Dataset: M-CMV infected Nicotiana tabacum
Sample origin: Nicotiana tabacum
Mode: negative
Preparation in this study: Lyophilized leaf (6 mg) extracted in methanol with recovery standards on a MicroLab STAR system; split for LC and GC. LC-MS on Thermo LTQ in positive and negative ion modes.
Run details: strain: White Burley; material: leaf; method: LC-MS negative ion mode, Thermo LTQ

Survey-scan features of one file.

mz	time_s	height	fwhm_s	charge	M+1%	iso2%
190.9	33	1.0e5	2	1	6	-
173.0	33	3.1e4	2	-	-	-
132.9	35	2.6e6	3	1	4	-
230.9	35	7.9e4	2	-	-	-
292.8	35	4.4e4	2	-	-	-
275.1	35	4.3e4	2	-	-	-
115.1	35	3.7e4	3	-	-	-
259.0	35	3.3e4	3	-	-	-
203.0	35	9.6e3	2	-	-	-
454.7	35	8.5e3	2	-	-	-
159.0	35	5.7e3	3	-	-	-
194.8	36	4.3e5	3	1	3	8
117.1	36	8.8e4	3	1	5	-
144.9	36	8.7e4	2	-	-	-
266.8	36	5.9e4	3	-	-	-
103.0	36	5.9e4	3	-	-	-
357.1	36	1.6e4	3	-	-	-
274.1	36	1.2e4	3	-	-	-
390.6	36	6.7e3	3	-	-	-
207.0	36	7.8e3	5	-	-	-
146.0	37	4.0e5	1	1	7	1
230.0	37	4.9e4	1	-	-	-
244.0	37	4.3e4	2	-	-	-
430.9	37	8.5e3	5	-	-	-
191.0	37	2.2e5	2	1	8	6
209.0	37	7.6e4	2	-	-	-
333.1	37	2.8e4	2	-	-	-
181.9	37	2.7e4	2	-	-	-
175.0	37	2.4e4	3	-	-	-
168.0	37	1.4e4	2	-	-	-
269.0	37	1.3e4	2	-	-	-
279.0	37	1.1e4	3	-	-	-
273.0	37	1.1e4	2	-	-	-
277.1	37	9.2e3	2	-	-	-
233.0	37	8.7e3	4	-	-	-
307.0	37	8.4e3	2	-	-	-
289.0	37	7.8e3	4	-	-	-
342.9	37	7.3e3	2	-	-	-
96.9	37	9.5e5	2	1	4	-
98.9	37	3.1e5	2	1	3	-
135.0	37	2.6e5	2	-	-	-
81.0	37	4.3e4	2	-	-	-
105.0	37	3.5e4	2	-	-	-
252.9	37	2.3e4	2	-	-	-
170.9	37	2.3e4	2	-	-	-
211.0	37	1.6e4	2	-	-	-
226.9	37	1.6e4	2	-	-	-
270.9	37	1.5e4	2	-	-	-
254.0	37	1.5e4	2	-	-	-
83.1	37	1.5e4	1	-	-	-
93.0	37	1.0e4	2	-	-	-
201.1	37	9.6e3	2	-	-	-
327.0	37	9.0e3	2	-	-	-
228.9	37	8.8e3	2	-	-	-
301.0	37	7.4e3	3	-	-	-
304.0	37	7.3e3	2	-	-	-
141.0	37	7.2e3	2	-	-	-
204.0	37	7.0e3	2	-	-	-
95.1	37	6.7e3	7	-	-	-
303.1	37	5.8e3	2	-	-	-
345.0	37	5.7e3	3	-	-	-
167.0	38	2.6e4	2	-	-	-
110.9	38	1.8e4	1	-	-	-
136.9	38	1.6e4	2	-	-	-
109.0	38	1.6e4	1	-	-	-
197.9	38	1.4e4	2	-	-	-
205.0	38	1.2e4	2	-	-	-
169.0	38	9.1e3	2	-	-	-
212.0	38	8.9e3	3	-	-	-
80.3	38	8.0e3	3	-	-	-
220.0	38	7.1e3	2	-	-	-
518.9	38	6.3e3	3	-	-	-
436.1	38	5.9e3	4	-	-	-
317.1	38	5.8e3	1	-	-	-
125.0	38	1.9e5	3	1	5	-
135.8	38	5.9e4	2	-	-	-
137.9	38	2.6e4	2	-	-	-
210.0	38	2.2e4	2	-	-	-
235.9	38	2.2e4	2	-	-	-
236.9	38	1.8e4	2	-	-	-
120.0	38	8.5e3	2	-	-	-
238.9	38	7.8e3	2	-	-	-
238.0	38	7.1e3	2	-	-	-
712.1	38	6.5e3	3	-	-	-
335.9	38	6.3e3	4	-	-	-
339.9	38	6.2e3	3	-	-	-
414.1	38	6.1e3	2	-	-	-
276.0	38	6.0e3	2	-	-	-
338.9	38	5.7e3	3	-	-	-
309.9	38	5.7e3	2	-	-	-
163.0	39	2.9e5	2	1	7	12
162.0	39	1.8e5	2	-	-	-
131.0	39	7.8e4	3	-	-	-
263.9	39	5.5e4	2	-	-	-
262.9	39	4.3e4	2	-	-	-
261.9	39	3.7e4	3	-	-	-
108.0	39	2.1e4	3	-	-	-
260.9	39	2.1e4	2	-	-	-
363.8	39	2.0e4	2	-	-	-
194.0	39	1.5e4	3	-	-	-
265.9	39	1.3e4	2	-	-	-
438.8	39	1.2e4	1	-	-	-
336.9	39	1.0e4	2	-	-	-
337.9	39	9.8e3	2	-	-	-
361.8	39	9.5e3	2	-	-	-
538.7	39	6.3e3	2	-	-	-
703.3	39	6.2e3	3	-	-	-
568.8	39	5.9e3	3	-	-	-
320.0	39	5.6e3	5	-	-	-
123.9	39	7.3e5	3	-	-	-
364.9	39	2.4e4	2	-	-	-
362.7	39	1.6e4	2	-	-	-
347.0	39	1.3e4	3	1	26	-
219.1	39	1.0e4	4	-	-	-
566.8	39	9.0e3	3	-	-	-
548.8	39	8.7e3	2	-	-	-
467.8	39	8.5e3	4	1	39	-
787.9	39	7.5e3	3	-	-	-
750.2	39	7.2e3	2	-	-	-
768.7	39	7.0e3	3	1	60	-
345.9	39	6.6e3	2	-	-	-
667.7	39	6.3e3	3	-	-	-
446.0	39	6.0e3	2	-	-	-
534.9	39	5.9e3	4	-	-	-
400.8	39	5.7e3	3	-	-	-
246.1	40	5.7e4	2	1	17	-
245.0	40	4.5e4	2	-	-	-
208.1	40	4.2e4	3	-	-	-
181.1	40	1.5e4	3	-	-	-
430.0	40	9.1e3	2	-	-	-
448.0	40	8.7e3	3	-	-	-
446.9	40	7.9e3	3	-	-	-
869.8	40	5.8e3	2	1	63	-
152.0	40	5.8e3	3	-	-	-
145.0	40	5.0e5	3	-	-	-
249.1	40	1.6e5	2	1	8	3
329.2	40	4.1e4	2	1	28	-
248.1	40	2.1e4	3	-	-	-
291.1	40	1.7e4	2	-	-	-
315.1	40	1.6e4	2	1	19	-
287.0	40	1.4e4	3	1	31	-
554.0	40	1.3e4	2	-	-	-
513.1	40	1.2e4	2	1	41	-
699.9	40	8.2e3	4	-	-	-
555.1	40	7.6e3	2	-	-	-
470.0	40	6.9e3	2	-	-	-
332.1	40	2.2e5	2	1	14	4
331.4	40	6.2e4	2	-	-	-
118.1	40	5.9e4	3	-	-	-
370.0	40	4.2e4	2	1	27	-
318.2	40	2.5e4	2	-	-	-
516.0	40	2.2e4	3	1	33	-
557.1	40	2.2e4	2	1	29	20
369.1	40	1.3e4	3	-	-	-
459.3	40	1.2e4	1	1	28	-
515.1	40	9.6e3	3	-	-	-
268.0	40	9.0e3	5	-	-	-
356.1	40	8.7e3	2	-	-	-
317.4	40	8.5e3	2	-	-	-
102.1	40	8.2e3	8	-	-	-
475.2	40	7.8e3	2	-	-	-
595.1	40	6.6e3	4	-	-	-
407.9	40	6.0e3	4	-	-	-
499.0	40	5.8e3	6	-	-	-
308.1	40	5.6e3	7	-	-	-
186.1	41	7.6e5	3	1	8	3
373.1	41	1.2e5	2	1	20	8
222.1	41	6.0e4	3	-	-	-
372.3	41	4.9e4	2	-	-	-
325.1	41	4.5e4	2	1	20	-
184.3	41	3.7e4	2	-	-	-
105.1	41	3.2e4	3	-	-	-
232.1	41	3.2e4	4	-	-	-
411.1	41	3.0e4	3	1	20	14
224.1	41	3.0e4	3	-	-	-
167.1	41	2.5e4	3	-	-	-
149.1	41	2.3e4	6	1	16	-
286.0	41	2.2e4	4	-	-	-
305.2	41	2.2e4	2	1	20	-
215.1	41	2.0e4	3	-	-	-
341.1	41	1.6e4	2	1	28	27
119.0	41	1.5e4	20	-	-	-
410.1	41	1.4e4	2	-	-	-
319.1	41	1.3e4	2	-	-	-
168.2	41	1.3e4	3	-	-	-
122.2	41	1.3e4	6	-	-	-
354.1	41	1.2e4	2	-	-	-
104.1	41	1.1e4	6	-	-	-
487.3	41	1.1e4	2	1	32	-
221.1	41	9.4e3	4	-	-	-
183.1	41	9.1e3	3	-	-	-
381.2	41	9.1e3	2	-	-	-
543.3	41	8.8e3	2	1	45	-
500.2	41	8.7e3	2	-	-	-
117.1	41	8.7e3	8	-	-	-
82.9	41	8.3e3	2	-	-	-
549.9	41	7.0e3	4	-	-	-
395.0	41	6.9e3	2	-	-	-
148.1	41	6.8e3	3	-	-	-
353.2	41	5.9e3	3	-	-	-
579.1	41	5.9e3	5	1	36	-
538.1	41	5.6e3	3	-	-	-
179.1	41	3.6e5	2	1	7	-
185.2	41	1.8e5	3	-	-	-
366.1	41	4.6e4	2	1	32	12
173.2	41	4.5e4	2	1	18	-
133.1	41	3.6e4	6	-	-	-
360.1	41	1.7e4	2	-	-	-
404.1	41	1.6e4	3	1	23	-
157.1	41	1.2e4	7	-	-	-
363.1	41	1.2e4	3	-	-	-
225.0	41	1.2e4	3	-	-	-
435.0	41	1.1e4	4	-	-	-
217.0	41	8.9e3	6	-	-	-
359.1	41	8.9e3	2	-	-	-
166.1	41	8.5e3	4	-	-	-
285.1	41	7.3e3	6	-	-	-
397.1	41	7.3e3	2	-	-	-
241.1	41	7.3e3	5	-	-	-
528.1	41	7.1e3	2	1	39	-
398.1	41	6.1e3	1	1	34	-
349.0	41	5.5e3	6	-	-	-
242.1	42	3.4e4	3	1	15	-
89.1	42	3.3e4	15	-	-	-
226.0	42	1.2e4	3	-	-	-
121.0	42	1.1e4	119	-	-	-
88.1	42	8.9e3	10	-	-	-
151.1	42	7.8e3	4	-	-	-
87.0	42	2.9e4	3	-	-	-
278.9	42	1.8e4	3	1	22	14
164.0	42	1.3e4	3	-	-	-
128.0	43	2.5e4	2	-	-	-
134.3	43	7.5e3	6	-	-	-
129.0	43	6.5e3	14	-	-	-
364.1	43	9.1e3	3	-	-	-
103.1	43	8.3e3	8	-	-	-
160.9	44	1.1e5	8	-	-	-
154.0	44	3.5e4	3	1	13	-
175.0	44	5.8e3	10	-	-	-
91.0	44	5.4e4	3	-	-	-
260.8	44	1.6e4	7	-	-	-
355.2	44	1.2e4	3	-	-	-
153.0	44	7.1e3	3	-	-	-
298.9	44	6.8e3	3	-	-	-
189.0	45	1.5e4	2	-	-	-
114.1	45	1.5e4	2	-	-	-
90.2	45	5.9e3	6	-	-	-
259.0	45	8.6e3	2	-	-	-
453.2	45	7.8e3	2	1	37	-
260.2	45	7.6e3	3	-	-	-
415.2	45	2.8e4	3	1	22	8
253.1	45	1.3e4	2	-	-	-
284.1	47	9.8e3	3	-	-	-
158.1	47	9.2e3	3	-	-	-
122.9	47	2.4e4	196	-	-	-
188.1	48	1.2e4	3	-	-	-
341.2	49	6.9e4	2	1	13	-
173.1	49	2.0e4	2	-	-	-
363.0	50	5.8e3	2	-	-	-
222.7	51	3.1e4	21	-	-	-
116.1	52	4.8e4	2	-	-	-
174.0	53	5.8e3	3	-	-	-
329.1	57	8.8e3	2	1	15	8
197.0	62	1.7e4	2	1	7	-
395.1	62	1.6e4	2	1	17	-
151.0	64	4.2e5	2	1	7	5
208.9	64	1.7e4	2	1	21	22
343.0	64	1.1e4	2	1	29	29
268.8	64	9.1e3	2	-	-	-
312.6	64	8.7e3	2	1	13	8
148.1	65	8.3e3	2	-	-	-
137.0	69	6.8e3	3	-	-	-
100.0	70	8.5e3	4	-	-	-
246.9	71	2.9e4	1	1	11	-
218.0	71	1.5e5	1	1	10	6
168.0	71	6.1e4	1	1	10	-
180.0	71	2.9e4	5	1	12	6
150.0	74	9.9e3	6	-	-	-
242.0	75	1.0e4	3	1	16	-
244.0	77	1.2e4	2	1	16	10
130.0	80	4.9e4	2	-	-	-
328.9	80	1.0e4	2	1	21	-
243.0	82	4.5e5	2	1	11	2
315.1	82	4.5e4	2	1	14	3
487.0	82	2.8e4	2	1	22	-
111.0	82	1.1e4	2	-	-	-
304.8	82	9.7e3	2	-	-	-
289.0	82	7.5e3	2	1	26	19
286.6	82	6.9e3	2	-	-	-
559.0	82	6.5e3	1	-	-	-
306.1	83	2.9e4	3	1	20	7
279.1	83	2.1e4	2	1	10	-
281.0	83	6.5e3	3	1	21	-
133.0	83	8.1e5	2	1	7	-
377.0	83	1.9e4	2	1	15	4
191.0	83	9.0e3	2	-	-	-
130.1	84	1.7e5	2	1	7	-
341.1	85	6.2e3	2	1	17	-
355.1	85	1.1e4	2	-	-	-
192.8	85	5.8e3	18	-	-	-
218.0	86	6.7e4	2	1	11	2
236.9	86	1.3e4	2	-	-	-
242.9	87	3.5e4	2	1	12	6
346.0	87	1.7e4	2	1	13	-
216.0	88	6.5e3	1	1	16	-
166.1	88	6.2e3	4	-	-	-
285.1	90	1.6e4	2	1	16	-
501.2	93	9.7e3	2	1	23	6
285.0	94	6.2e3	2	-	-	-
222.7	94	1.1e4	18	-	-	-
385.1	95	3.5e4	1	1	20	4
282.1	95	1.6e4	2	-	-	-
299.1	96	2.2e4	2	1	15	4
355.0	96	7.0e3	1	1	24	-
134.0	96	2.5e5	2	1	9	-
197.0	96	2.6e4	2	1	10	-
293.1	97	6.3e3	2	-	-	-
260.9	97	7.8e3	2	1	14	18
232.0	98	7.5e3	2	1	16	5
293.1	100	1.3e4	2	1	14	-
357.2	100	5.7e3	2	1	23	-
369.1	102	5.6e3	1	1	20	-
146.0	102	6.2e3	33	-	-	-
136.0	103	1.3e4	2	-	-	-
330.1	103	1.8e4	2	1	15	-
251.0	108	9.5e3	2	1	14	-
343.2	108	5.7e3	2	1	23	-
307.2	109	9.4e3	1	1	19	-
354.9	113	1.2e4	2	1	17	-
172.1	115	2.2e5	2	1	9	1
171.1	115	1.0e5	2	-	-	-
170.1	115	6.3e4	2	-	-	-
169.2	115	1.8e4	2	-	-	-
164.0	117	2.5e5	2	1	12	-
92.2	117	1.0e4	43	-	-	-
337.1	117	6.1e4	2	1	19	4
398.7	117	1.1e4	1	-	-	-
186.0	122	1.2e4	2	-	-	-
132.1	126	7.6e3	4	-	-	-
129.0	127	7.3e3	4	-	-	-
367.1	129	2.7e4	2	1	17	5
208.1	130	1.6e6	2	1	12	2
417.1	130	2.6e5	2	1	28	5
254.0	130	2.0e4	2	-	-	-
627.0	130	1.2e4	2	1	40	-
624.6	130	1.2e4	3	-	-	-
439.3	130	1.0e4	2	1	32	9
664.4	130	8.7e3	2	1	51	13
648.5	130	8.1e3	2	1	48	-
455.3	130	5.8e3	2	1	46	19
207.1	130	1.6e5	2	-	-	-
416.4	130	4.6e4	3	-	-	-
415.6	130	2.3e4	4	-	-	-
206.5	131	1.8e4	3	-	-	-
203.0	132	1.4e5	2	1	13	2
92.2	134	8.5e3	4	-	-	-
337.1	138	1.4e4	2	1	17	-
279.1	141	7.3e3	3	1	19	-
299.1	145	1.2e4	1	1	15	-
337.1	146	5.8e4	2	1	16	3
421.1	148	9.8e3	2	1	25	-
351.1	150	1.9e4	2	1	20	-
367.1	154	1.2e4	2	1	21	5
126.1	155	3.8e4	2	1	11	-
125.1	155	8.0e3	2	-	-	-
371.1	158	7.8e3	1	1	22	-
319.1	161	2.2e4	2	1	17	-
146.0	163	5.9e3	44	-	-	-
164.0	169	1.3e4	3	-	-	-
171.0	171	2.1e4	5	-	-	-
203.0	171	1.1e4	3	1	12	-
686.3	175	1.0e4	2	1	38	10
396.2	176	2.7e4	3	-	-	-
259.7	176	1.4e4	4	-	-	-
281.9	176	9.9e3	3	-	-	-
236.0	176	6.6e3	2	-	-	-
261.0	176	5.8e3	2	-	-	-
198.0	176	2.3e6	2	1	13	27
396.8	176	1.7e5	2	1	27	-
398.9	176	9.7e4	2	1	24	29
259.6	176	1.7e4	3	-	-	-
92.3	176	1.4e4	7	-	-	-
419.1	176	1.2e4	2	1	20	-
600.1	176	9.2e3	2	1	20	27
243.8	176	8.8e3	2	1	27	-
634.2	176	8.2e3	2	1	42	-
421.2	176	7.9e3	3	1	19	19
620.3	176	7.4e3	2	1	50	-
636.2	176	6.9e3	2	1	52	-
821.1	176	6.9e3	2	1	40	-
234.0	176	6.6e3	2	1	19	-
618.2	176	5.9e3	2	1	60	-
467.9	177	2.7e4	2	-	-	-
469.9	177	1.1e4	1	1	19	-
269.1	177	3.3e4	2	1	18	5
106.9	177	8.1e3	70	-	-	-
702.3	178	3.1e4	2	1	42	11
681.1	179	2.6e4	2	1	37	11
146.0	182	6.2e3	13	-	-	-
716.3	182	6.3e3	2	1	38	-
